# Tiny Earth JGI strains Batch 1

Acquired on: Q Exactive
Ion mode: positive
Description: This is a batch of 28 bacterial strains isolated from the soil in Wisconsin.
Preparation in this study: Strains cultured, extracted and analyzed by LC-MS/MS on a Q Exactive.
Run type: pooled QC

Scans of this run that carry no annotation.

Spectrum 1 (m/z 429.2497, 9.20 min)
70.0668, 100
72.0824, 20
86.0981, 20
229.1577, 20
116.0725, 16
230.1165, 16
136.0777, 9
110.0732, 9
120.0827, 8
183.1518, 5
71.0701, 4
244.1323, 4
215.1420, 4
251.1534, 4
217.1365, 4
118.0882, 3
84.0461, 3
235.1472, 3
171.1516, 3
205.1212, 3
173.1310, 3
155.0837, 3

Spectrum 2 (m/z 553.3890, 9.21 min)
70.0668, 100
86.0982, 16
72.0824, 15
229.1578, 15
120.0827, 9
230.1166, 9
136.0777, 8
116.0725, 8
183.1519, 5
71.0701, 4
155.0837, 4
217.1366, 4
110.0732, 4
84.0461, 3
215.1420, 3
101.0728, 3
118.0882, 3
115.0885, 2
226.1217, 2
244.1324, 2
245.1319, 2
84.0825, 2

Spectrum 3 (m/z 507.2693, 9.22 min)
70.0668, 100
72.0825, 17
86.0982, 16
229.1571, 9
120.0828, 6
116.0726, 5
230.1157, 5
110.0732, 5
136.0777, 5
71.0702, 4
84.0462, 3
183.1517, 3
217.1358, 2
84.0826, 2
155.0837, 2
101.0729, 1
215.1414, 1
118.0882, 1
56.0511, 1
244.1309, 1
98.0619, 1
115.0885, 1

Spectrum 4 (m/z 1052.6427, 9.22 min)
183.1522, 100
155.0840, 89
337.2284, 86
217.1370, 64
229.1583, 64
120.0829, 63
230.1171, 60
365.2237, 53
86.0983, 48
245.1321, 47
226.1222, 45
594.3330, 40
252.1381, 38
136.0779, 38
233.1320, 33
261.1273, 29
326.2123, 26
101.0729, 26
211.1475, 24
115.0887, 24
110.0733, 22
169.1363, 20

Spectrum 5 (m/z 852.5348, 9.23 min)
70.0668, 100
229.1580, 18
120.0828, 15
155.0838, 14
86.0982, 12
183.1520, 11
215.1422, 11
136.0778, 10
217.1367, 10
226.1219, 9
72.0824, 7
169.1361, 7
244.1326, 7
337.2280, 7
245.1318, 7
383.2341, 6
127.0886, 6
115.0886, 6
110.0732, 5
233.1318, 5
230.1168, 5
101.0728, 5

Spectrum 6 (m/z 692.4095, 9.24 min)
70.0668, 100
229.1577, 17
86.0981, 15
72.0824, 13
120.0827, 13
110.0731, 8
215.1420, 8
183.1519, 7
136.0777, 6
226.1217, 6
244.1324, 6
84.0461, 6
155.0837, 5
101.0728, 5
217.1365, 5
71.0701, 4
115.0885, 4
169.1360, 4
230.1166, 4
104.0547, 3
98.0618, 3
84.0825, 3

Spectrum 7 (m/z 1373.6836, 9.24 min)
229.1587, 100
183.1525, 58
852.4963, 48
1052.6418, 48
337.2291, 47
594.3345, 45
155.0843, 45
790.4263, 40
226.1226, 39
212.1067, 39
1100.5957, 38
440.2578, 38
120.0832, 34
365.2245, 34
1053.6454, 30
230.1176, 28
1101.5990, 27
934.4302, 27
1122.5773, 25
244.1334, 25
215.1428, 24
167.0845, 24

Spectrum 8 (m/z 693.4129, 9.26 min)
70.0668, 100
86.0982, 14
229.1578, 13
72.0824, 13
120.0827, 12
215.1420, 8
110.0732, 8
183.1519, 6
136.0777, 6
244.1324, 5
155.0837, 5
84.0461, 5
101.0728, 5
226.1217, 5
71.0701, 4
169.1360, 4
115.0885, 4
217.1366, 4
230.1166, 4
104.0547, 3
98.0619, 3
84.0825, 3

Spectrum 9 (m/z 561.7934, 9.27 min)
70.0667, 100
86.0981, 15
229.1574, 12
72.0823, 12
230.1163, 6
136.0776, 5
183.1517, 5
71.0700, 4
120.0826, 4
84.0461, 3
116.0724, 3
217.1363, 2
169.1358, 2
155.0836, 2
215.1417, 2
110.0731, 2
84.0825, 1
98.0618, 1
235.1468, 1
230.1609, 1
127.0884, 1
244.1319, 1

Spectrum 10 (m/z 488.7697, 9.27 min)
70.0668, 100
229.1578, 20
86.0982, 18
72.0824, 13
230.1166, 12
136.0777, 8
120.0828, 6
116.0726, 6
183.1519, 6
71.0701, 5
110.0732, 4
217.1366, 3
84.0462, 3
215.1421, 3
155.0838, 3
169.1360, 2
235.1472, 2
244.1324, 2
230.1612, 2
84.0826, 2
213.0901, 2
127.0886, 2

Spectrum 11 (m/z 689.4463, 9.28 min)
70.0668, 100
86.0982, 13
229.1578, 13
120.0827, 12
72.0824, 12
215.1421, 10
110.0732, 7
169.1360, 7
183.1519, 7
136.0777, 6
155.0838, 6
244.1324, 5
226.1217, 5
84.0462, 5
230.1167, 5
217.1366, 5
101.0728, 5
71.0701, 5
115.0885, 4
104.0547, 3
245.1316, 3
84.0825, 3

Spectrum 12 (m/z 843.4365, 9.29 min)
70.0668, 100
215.1421, 19
169.1360, 17
155.0838, 14
229.1579, 13
183.1519, 12
120.0828, 12
86.0982, 12
217.1367, 10
337.2278, 9
136.0777, 8
226.1218, 7
72.0824, 7
245.1318, 7
230.1167, 7
365.2230, 7
244.1325, 6
127.0886, 6
110.0732, 5
115.0886, 5
84.0461, 5
71.0701, 5

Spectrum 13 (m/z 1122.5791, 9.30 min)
337.2282, 100
183.1521, 95
155.0839, 84
230.1170, 67
365.2235, 64
594.3329, 62
217.1368, 53
252.1379, 41
245.1320, 35
120.0828, 34
229.1581, 27
136.0778, 26
1100.5912, 23
86.0982, 22
169.1362, 20
240.1742, 19
595.3361, 19
338.2316, 18
263.1429, 17
235.1475, 17
838.4564, 17
233.1319, 16

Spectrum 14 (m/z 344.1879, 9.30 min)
70.0668, 100
230.1164, 43
229.1576, 32
86.0981, 23
72.0823, 22
116.0724, 18
136.0776, 10
235.1470, 7
118.0881, 6
120.0826, 5
183.1518, 5
71.0701, 4
215.1419, 4
171.1516, 4
110.0731, 4
344.1848, 4
231.1201, 4
217.1364, 4
227.1056, 4
263.1421, 4
244.1322, 4
230.1609, 3

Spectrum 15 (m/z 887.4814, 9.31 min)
70.0668, 100
169.1359, 30
215.1420, 22
155.0837, 18
183.1518, 14
337.2276, 11
217.1366, 11
120.0827, 11
86.0981, 10
229.1578, 10
127.0886, 8
245.1317, 7
365.2228, 7
230.1166, 7
136.0777, 7
197.1313, 6
437.2083, 6
72.0824, 6
252.1376, 5
244.1324, 5
338.1389, 4
71.0701, 4

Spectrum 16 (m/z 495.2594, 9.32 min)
70.0668, 100
230.1166, 18
72.0824, 16
86.0982, 14
229.1577, 13
136.0777, 9
215.1420, 6
183.1519, 6
120.0827, 5
116.0725, 5
71.0701, 4
217.1366, 4
155.0837, 4
235.1472, 3
169.1360, 3
84.0462, 3
110.0732, 3
213.0900, 2
133.0628, 2
244.1323, 2
245.1318, 2
231.1203, 2

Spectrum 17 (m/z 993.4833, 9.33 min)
70.0668, 100
155.0837, 30
183.1519, 30
337.2277, 24
217.1366, 19
230.1167, 15
365.2230, 15
120.0827, 14
229.1578, 13
136.0777, 12
245.1317, 11
252.1376, 11
215.1421, 10
169.1360, 10
86.0981, 9
594.3316, 9
127.0886, 7
263.1426, 6
235.1473, 6
72.0824, 6
211.1471, 5
71.0701, 5

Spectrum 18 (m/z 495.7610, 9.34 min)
70.0668, 100
230.1164, 19
72.0824, 16
86.0981, 13
229.1576, 11
136.0776, 10
116.0725, 7
215.1419, 6
183.1518, 6
120.0827, 6
155.0836, 5
71.0701, 4
217.1364, 4
169.1359, 3
235.1470, 3
84.0461, 3
110.0731, 3
213.0899, 3
133.0627, 2
337.2266, 2
245.1312, 2
244.1322, 2

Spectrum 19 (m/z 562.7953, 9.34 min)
70.0670, 100
230.1173, 22
229.1584, 17
86.0984, 15
72.0826, 13
215.1426, 12
136.0780, 11
183.1524, 9
155.0841, 8
120.0830, 6
169.1364, 6
116.0728, 6
217.1371, 6
71.0703, 4
437.2097, 4
337.2287, 4
245.1322, 4
235.1479, 4
213.0906, 3
550.2955, 3
385.2505, 3
244.1331, 3

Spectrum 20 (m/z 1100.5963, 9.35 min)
337.2289, 100
594.3344, 86
183.1524, 81
365.2242, 69
155.0842, 69
230.1174, 62
217.1372, 47
229.1585, 47
1100.5945, 46
252.1384, 37
245.1325, 32
120.0831, 29
440.2575, 28
595.3375, 27
838.4586, 27
136.0781, 20
338.2323, 20
212.1066, 19
86.0984, 19
169.1365, 19
263.1434, 17
240.1747, 17

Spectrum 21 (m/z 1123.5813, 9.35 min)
183.1517, 100
337.2275, 95
155.0836, 90
230.1165, 71
365.2227, 56
594.3317, 53
217.1364, 50
229.1577, 42
252.1374, 42
120.0826, 35
245.1315, 33
136.0776, 26
1100.5884, 23
86.0981, 21
169.1358, 21
240.1737, 20
212.1058, 20
235.1471, 18
338.2309, 18
263.1424, 17
595.3349, 17
440.2557, 16

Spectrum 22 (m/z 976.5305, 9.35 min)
70.0668, 100
183.1519, 34
155.0837, 33
337.2276, 28
217.1366, 21
229.1578, 20
365.2229, 19
230.1167, 17
120.0827, 14
136.0777, 13
245.1317, 13
252.1376, 13
594.3317, 11
86.0981, 10
212.1060, 8
263.1425, 7
235.1472, 7
215.1420, 7
169.1360, 7
440.2559, 7
127.0886, 7
72.0824, 6

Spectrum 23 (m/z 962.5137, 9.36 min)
70.0667, 100
183.1518, 34
155.0836, 31
337.2275, 28
229.1577, 21
217.1365, 21
365.2227, 19
230.1166, 17
120.0827, 14
245.1316, 14
252.1375, 13
136.0776, 12
594.3314, 11
86.0981, 11
215.1420, 8
263.1424, 7
235.1472, 7
212.1059, 7
169.1359, 7
440.2557, 6
211.1470, 6
72.0823, 6

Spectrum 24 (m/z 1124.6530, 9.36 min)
183.1518, 100
155.0836, 93
337.2276, 89
230.1166, 74
229.1577, 56
365.2228, 55
594.3317, 52
217.1365, 51
252.1375, 42
120.0826, 37
245.1316, 32
136.0776, 28
212.1059, 26
86.0981, 23
1100.5880, 23
440.2558, 21
207.1157, 21
240.1738, 19
235.1471, 18
263.1425, 17
338.2310, 17
595.3347, 16

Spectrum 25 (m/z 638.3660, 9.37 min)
70.0668, 100
72.0824, 20
215.1420, 15
86.0981, 15
120.0827, 11
229.1577, 11
136.0777, 8
230.1165, 7
183.1518, 7
169.1359, 6
84.0461, 6
217.1365, 5
226.1216, 5
116.0725, 5
71.0701, 5
155.0837, 5
244.1323, 4
110.0731, 4
101.0727, 4
245.1315, 3
98.0618, 3
115.0885, 3

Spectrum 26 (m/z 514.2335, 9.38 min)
70.0668, 100
72.0824, 17
230.1165, 16
86.0982, 11
136.0777, 10
229.1577, 7
120.0827, 6
116.0725, 6
183.1518, 5
71.0701, 5
215.1419, 4
217.1365, 4
84.0461, 4
235.1471, 3
155.0837, 3
213.0899, 2
110.0732, 2
133.0628, 2
171.1517, 2
169.1360, 2
84.0825, 1
244.1321, 1

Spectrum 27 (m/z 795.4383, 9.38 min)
70.0668, 100
215.1420, 18
86.0981, 16
183.1519, 9
120.0827, 9
226.1217, 9
229.1577, 8
230.1166, 8
72.0824, 7
155.0837, 7
169.1360, 7
115.0885, 6
217.1365, 6
337.2274, 6
84.0461, 6
101.0727, 5
365.2225, 5
110.0731, 5
71.0701, 4
136.0777, 4
245.1315, 4
98.0618, 4

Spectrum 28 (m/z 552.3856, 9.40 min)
70.0667, 100
230.1165, 19
72.0823, 15
136.0776, 12
86.0981, 11
116.0724, 8
229.1576, 7
183.1518, 7
120.0826, 6
215.1419, 6
155.0836, 6
217.1364, 5
71.0700, 4
235.1471, 3
213.0898, 3
84.0461, 3
245.1314, 3
133.0627, 3
337.2271, 3
226.1216, 2
101.0727, 2
171.1516, 2

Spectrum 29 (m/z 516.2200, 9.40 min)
70.0667, 100
72.0823, 17
230.1163, 14
86.0981, 10
136.0776, 9
229.1575, 6
116.0725, 6
120.0826, 5
71.0701, 4
183.1517, 4
84.0461, 4
215.1418, 4
217.1363, 3
155.0836, 2
235.1468, 2
213.0897, 2
110.0731, 2
84.0825, 2
133.0627, 1
171.1515, 1
87.0570, 1
227.1055, 1

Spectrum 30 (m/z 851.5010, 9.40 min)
70.0667, 100
215.1419, 17
86.0981, 16
183.1517, 15
155.0836, 11
337.2273, 11
230.1165, 10
217.1364, 10
226.1216, 9
120.0826, 9
365.2225, 8
229.1576, 8
115.0884, 7
245.1315, 6
136.0776, 6
84.0461, 6
72.0823, 5
101.0727, 5
169.1359, 5
71.0700, 5
252.1374, 4
594.3302, 4

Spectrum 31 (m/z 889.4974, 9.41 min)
70.0668, 100
183.1519, 27
155.0837, 24
337.2276, 23
217.1366, 19
365.2228, 16
230.1166, 16
120.0827, 15
86.0981, 15
245.1317, 13
229.1578, 13
136.0777, 12
252.1376, 10
594.3311, 10
233.1316, 8
72.0824, 7
261.1268, 7
263.1426, 6
211.1471, 6
169.1360, 6
235.1473, 6
215.1420, 5

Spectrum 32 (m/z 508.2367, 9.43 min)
70.0667, 100
72.0823, 18
230.1161, 15
86.0981, 9
136.0775, 9
116.0724, 7
120.0826, 5
71.0700, 4
84.0461, 4
183.1515, 4
229.1571, 4
215.1415, 3
217.1360, 3
235.1463, 3
155.0835, 2
213.0894, 2
133.0626, 2
171.1513, 1
84.0824, 1
110.0731, 1
87.0569, 1
231.1195, 1

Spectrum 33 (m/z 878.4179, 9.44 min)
70.0667, 100
183.1517, 29
155.0836, 26
337.2274, 25
217.1364, 21
365.2226, 18
120.0826, 16
230.1165, 16
245.1315, 15
86.0981, 13
136.0776, 12
229.1577, 11
252.1374, 10
594.3311, 10
72.0823, 8
233.1315, 7
263.1424, 7
261.1266, 7
211.1469, 6
235.1471, 6
226.1216, 5
115.0884, 5

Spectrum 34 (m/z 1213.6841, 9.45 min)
155.0836, 100
183.1517, 99
337.2275, 78
230.1165, 68
594.3317, 51
217.1364, 48
365.2227, 48
252.1374, 38
245.1315, 30
136.0776, 29
120.0826, 26
240.1737, 20
235.1471, 18
595.3348, 16
263.1424, 15
338.2308, 15
838.4545, 14
127.0885, 13
86.0981, 13
1100.5884, 11
211.1470, 11
184.1551, 10

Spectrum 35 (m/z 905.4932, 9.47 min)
70.0668, 100
183.1518, 31
155.0837, 28
337.2275, 26
217.1366, 20
230.1166, 17
365.2228, 17
120.0827, 14
245.1317, 13
136.0777, 13
86.0981, 12
252.1376, 11
229.1578, 11
594.3312, 10
263.1425, 7
72.0824, 7
233.1316, 7
261.1268, 6
235.1472, 6
211.1471, 6
127.0885, 5
115.0885, 5

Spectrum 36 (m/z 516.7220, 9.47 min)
70.0667, 100
72.0823, 19
230.1161, 14
86.0981, 10
136.0775, 9
116.0724, 7
120.0826, 6
71.0700, 4
229.1573, 4
215.1416, 4
183.1516, 4
84.0461, 4
217.1361, 3
155.0835, 3
235.1465, 2
213.0896, 2
133.0626, 2
171.1514, 2
84.0824, 2
110.0730, 1
337.2249, 1
245.1307, 1

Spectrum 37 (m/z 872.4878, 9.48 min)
70.0668, 100
183.1519, 24
337.2277, 22
155.0837, 21
217.1366, 20
120.0827, 16
365.2230, 16
230.1167, 14
245.1317, 14
86.0982, 13
136.0777, 11
229.1579, 11
594.3316, 9
252.1377, 9
72.0824, 8
263.1426, 7
233.1317, 7
261.1269, 6
235.1474, 6
226.1218, 5
211.1472, 5
115.0885, 5

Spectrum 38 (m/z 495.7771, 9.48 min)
70.0668, 100
230.1165, 22
72.0824, 17
136.0777, 12
86.0982, 8
116.0725, 7
183.1519, 6
120.0827, 5
229.1577, 5
217.1365, 5
71.0701, 4
215.1420, 4
235.1471, 4
155.0837, 4
84.0462, 3
213.0899, 3
133.0628, 2
171.1517, 2
231.1202, 2
245.1313, 2
227.1057, 1
337.2263, 1

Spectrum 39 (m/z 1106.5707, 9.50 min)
183.1517, 100
337.2275, 94
155.0836, 87
230.1165, 72
365.2228, 59
217.1364, 53
594.3317, 53
252.1375, 42
245.1316, 36
120.0826, 33
136.0776, 31
233.1315, 24
1100.5883, 23
86.0981, 22
261.1267, 20
240.1737, 19
235.1472, 18
338.2309, 18
263.1425, 18
229.1577, 17
595.3348, 16
838.4547, 16

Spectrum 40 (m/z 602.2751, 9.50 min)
70.0668, 100
72.0823, 16
230.1165, 13
136.0777, 10
86.0982, 7
183.1518, 6
120.0827, 5
217.1364, 5
71.0701, 5
155.0837, 4
84.0461, 4
215.1419, 4
229.1577, 4
116.0725, 2
213.0899, 2
235.1470, 2
133.0628, 2
98.0618, 2
127.0885, 2
226.1216, 1
171.1516, 1
245.1312, 1

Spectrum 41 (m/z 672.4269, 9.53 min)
70.0668, 100
86.0981, 13
229.1577, 11
72.0824, 10
120.0827, 9
215.1419, 8
230.1165, 7
183.1518, 6
136.0776, 6
155.0837, 5
217.1365, 5
226.1216, 5
71.0701, 4
110.0731, 4
115.0885, 3
116.0725, 3
84.0461, 3
101.0727, 3
245.1314, 3
212.1059, 3
244.1322, 2
98.0618, 2

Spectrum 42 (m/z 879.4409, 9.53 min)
70.0668, 100
183.1520, 22
155.0838, 22
217.1367, 19
120.0828, 18
337.2279, 18
229.1580, 14
245.1319, 13
86.0982, 13
136.0778, 13
365.2231, 12
230.1168, 11
72.0825, 8
252.1378, 8
233.1318, 8
261.1270, 7
594.3318, 7
383.2339, 6
263.1428, 6
110.0732, 6
227.1060, 5
101.0728, 5

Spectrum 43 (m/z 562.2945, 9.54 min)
70.0668, 100
230.1167, 22
72.0824, 16
136.0777, 13
86.0982, 11
116.0725, 10
229.1579, 10
120.0827, 8
183.1519, 8
155.0838, 7
217.1366, 6
215.1421, 5
71.0701, 4
245.1316, 4
235.1473, 4
213.0901, 4
337.2277, 4
84.0462, 3
133.0628, 3
227.1059, 3
171.1517, 3
365.2228, 3

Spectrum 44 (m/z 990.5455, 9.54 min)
70.0667, 100
155.0836, 31
183.1518, 30
337.2275, 26
217.1365, 24
229.1577, 18
120.0826, 18
365.2228, 17
136.0776, 16
230.1166, 16
245.1316, 15
233.1315, 13
252.1375, 12
86.0981, 11
261.1267, 11
594.3315, 10
383.2336, 9
263.1425, 7
235.1472, 7
72.0824, 7
127.0885, 6
211.1470, 6

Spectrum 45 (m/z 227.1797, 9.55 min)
70.0668, 100
116.0726, 93
86.0982, 45
72.0825, 37
118.0882, 25
120.0827, 20
136.0777, 19
199.1471, 14
171.1517, 12
215.1421, 10
227.1787, 6
98.9772, 6
132.1040, 5
217.1367, 5
117.0759, 5
71.0702, 4
173.1311, 4
133.0628, 4
213.0902, 4
205.1213, 3
185.1677, 3
166.0888, 3

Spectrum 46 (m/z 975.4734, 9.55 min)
70.0667, 100
155.0836, 29
183.1518, 28
337.2275, 25
217.1365, 22
365.2228, 17
120.0826, 17
136.0776, 16
229.1577, 15
245.1316, 15
230.1165, 14
233.1315, 12
252.1375, 11
261.1267, 10
86.0981, 10
594.3314, 9
383.2336, 7
235.1471, 7
263.1425, 7
227.1057, 7
72.0823, 7
127.0885, 6

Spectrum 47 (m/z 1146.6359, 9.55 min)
337.2280, 100
183.1520, 94
155.0838, 83
230.1168, 71
594.3327, 70
365.2233, 65
217.1367, 52
252.1378, 42
245.1319, 36
120.0828, 31
136.0778, 25
1100.5905, 24
229.1580, 24
595.3360, 23
838.4562, 21
338.2314, 20
240.1741, 19
235.1474, 18
263.1428, 17
86.0982, 17
1101.5939, 15
211.1473, 14

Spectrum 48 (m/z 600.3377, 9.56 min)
70.0668, 100
72.0823, 17
230.1165, 13
136.0776, 10
86.0981, 9
120.0827, 7
229.1577, 7
183.1518, 6
155.0837, 5
217.1364, 5
71.0701, 4
215.1419, 4
116.0725, 4
84.0461, 4
245.1314, 2
213.0899, 2
98.0618, 2
133.0627, 2
235.1471, 2
337.2270, 2
226.1216, 2
171.1516, 2

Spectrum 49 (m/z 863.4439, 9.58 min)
70.0668, 100
183.1520, 14
120.0828, 13
155.0838, 13
229.1579, 13
86.0982, 13
217.1367, 13
337.2279, 11
136.0777, 9
245.1318, 9
215.1422, 9
226.1219, 8
72.0824, 8
230.1168, 8
365.2231, 7
383.2339, 7
233.1317, 7
261.1270, 7
115.0886, 6
227.1059, 6
84.0462, 5
101.0728, 5

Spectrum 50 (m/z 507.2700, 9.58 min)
70.0667, 100
72.0823, 19
230.1164, 15
86.0981, 12
136.0776, 11
116.0724, 11
229.1575, 9
120.0826, 8
183.1517, 5
71.0701, 4
217.1363, 4
84.0461, 4
155.0836, 3
215.1418, 3
235.1470, 3
245.1316, 2
133.0627, 2
110.0731, 2
171.1515, 2
227.1056, 2
118.0881, 2
213.0898, 2

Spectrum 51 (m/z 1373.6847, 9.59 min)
229.1586, 100
183.1525, 59
852.4962, 57
337.2290, 55
440.2577, 52
594.3342, 50
212.1066, 47
155.0842, 44
365.2243, 43
934.4301, 43
120.0831, 40
167.0845, 37
534.2283, 36
226.1225, 34
230.1174, 33
1373.6804, 28
853.4987, 26
217.1373, 26
185.0954, 24
1100.5956, 24
233.1324, 22
252.1385, 22

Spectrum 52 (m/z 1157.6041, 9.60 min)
183.1521, 100
337.2282, 93
155.0839, 89
230.1170, 67
365.2235, 54
217.1369, 52
252.1380, 41
594.3329, 40
229.1581, 39
120.0829, 38
245.1320, 35
136.0779, 28
86.0982, 21
240.1742, 20
212.1062, 19
338.2316, 18
235.1476, 17
263.1430, 16
211.1474, 16
226.1221, 15
440.2566, 14
261.1272, 13

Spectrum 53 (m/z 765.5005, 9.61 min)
70.0668, 100
229.1579, 14
120.0827, 13
86.0982, 12
72.0824, 9
217.1366, 7
215.1421, 7
183.1519, 6
226.1218, 6
110.0732, 5
245.1317, 4
115.0885, 4
71.0701, 4
136.0777, 4
230.1167, 4
84.0462, 4
155.0838, 4
101.0728, 4
98.0619, 4
244.1324, 4
383.2336, 3
227.1059, 3

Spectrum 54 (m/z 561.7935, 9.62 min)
70.0667, 100
72.0823, 13
229.1576, 12
86.0981, 11
230.1164, 9
116.0725, 9
120.0826, 8
136.0776, 7
71.0701, 5
183.1518, 4
217.1364, 4
155.0836, 3
84.0461, 3
215.1419, 2
245.1316, 2
212.1058, 2
110.0731, 2
115.0885, 2
244.1321, 2
167.0839, 2
84.0825, 2
101.0727, 2

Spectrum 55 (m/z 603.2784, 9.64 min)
70.0668, 100
72.0825, 13
86.0982, 11
229.1577, 8
120.0828, 6
230.1165, 5
71.0702, 4
136.0778, 4
116.0726, 4
183.1519, 3
217.1365, 3
84.0462, 3
155.0838, 2
98.0619, 2
110.0732, 2
84.0826, 2
215.1420, 2
245.1316, 2
212.1059, 1
167.0840, 1
101.0728, 1
115.0886, 1

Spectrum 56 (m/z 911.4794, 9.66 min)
70.0669, 100
229.1581, 26
217.1368, 17
120.0829, 16
155.0839, 16
183.1521, 13
383.2343, 13
136.0779, 12
86.0983, 12
227.1061, 12
245.1320, 11
337.2281, 9
72.0825, 9
233.1319, 7
261.1272, 7
244.1327, 7
226.1220, 6
365.2234, 6
110.0733, 6
230.1169, 6
199.1108, 6
127.0887, 5

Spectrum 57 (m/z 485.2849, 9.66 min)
70.0669, 100
72.0825, 18
86.0983, 13
229.1578, 11
116.0726, 10
120.0828, 9
136.0778, 7
230.1166, 6
71.0702, 4
217.1366, 3
183.1520, 3
84.0462, 3
110.0733, 2
155.0838, 2
245.1318, 2
84.0826, 2
215.1420, 2
244.1322, 2
118.0883, 2
212.1060, 1
74.0618, 1
235.1472, 1

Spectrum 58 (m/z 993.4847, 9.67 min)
70.0668, 100
229.1580, 33
155.0838, 21
217.1368, 21
120.0828, 16
183.1520, 16
383.2342, 15
136.0778, 14
245.1319, 13
337.2281, 12
86.0982, 11
227.1060, 9
233.1318, 8
261.1271, 8
365.2233, 8
127.0887, 7
72.0825, 7
286.1801, 6
235.1475, 5
252.1378, 5
263.1428, 5
230.1168, 5

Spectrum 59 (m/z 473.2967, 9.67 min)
70.0668, 100
72.0824, 21
229.1576, 17
86.0981, 15
116.0725, 13
120.0827, 12
230.1165, 11
136.0776, 10
217.1365, 4
71.0701, 4
183.1518, 4
118.0882, 3
84.0461, 3
227.1057, 3
110.0731, 3
215.1419, 3
245.1317, 3
244.1322, 3
155.0836, 2
212.1058, 2
171.1516, 2
235.1472, 2

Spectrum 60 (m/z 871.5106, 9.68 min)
70.0669, 100
229.1582, 24
120.0829, 17
217.1370, 16
383.2345, 13
86.0983, 13
155.0840, 12
227.1062, 11
183.1522, 11
136.0779, 11
245.1321, 11
72.0825, 10
244.1328, 7
110.0733, 7
226.1221, 6
233.1320, 6
337.2283, 6
230.1170, 6
261.1273, 6
199.1109, 5
115.0887, 5
84.0463, 5

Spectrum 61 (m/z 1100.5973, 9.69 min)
183.1523, 100
155.0841, 86
337.2286, 81
229.1584, 75
120.0830, 73
217.1371, 67
245.1323, 51
86.0983, 50
365.2239, 49
136.0780, 47
233.1322, 44
230.1172, 40
252.1383, 38
261.1275, 38
212.1064, 30
226.1223, 29
594.3336, 28
211.1476, 25
340.1304, 23
227.1064, 21
101.0730, 21
110.0734, 21

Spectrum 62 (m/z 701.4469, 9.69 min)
70.0668, 100
229.1578, 18
86.0982, 14
120.0827, 11
72.0824, 11
183.1519, 6
217.1366, 6
136.0777, 6
230.1167, 6
110.0732, 5
155.0838, 5
383.2335, 5
71.0701, 4
244.1324, 4
245.1319, 4
84.0462, 4
215.1421, 4
226.1218, 3
116.0725, 3
227.1059, 3
101.0728, 3
212.1060, 3

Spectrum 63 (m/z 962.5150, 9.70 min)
70.0668, 100
229.1580, 33
383.2342, 22
217.1368, 20
155.0839, 19
120.0828, 16
227.1060, 13
245.1319, 13
136.0778, 12
183.1521, 12
86.0982, 10
72.0825, 8
337.2281, 8
127.0887, 7
286.1801, 7
199.1108, 6
233.1318, 6
226.1220, 6
261.1270, 5
110.0732, 5
235.1475, 5
365.2234, 5
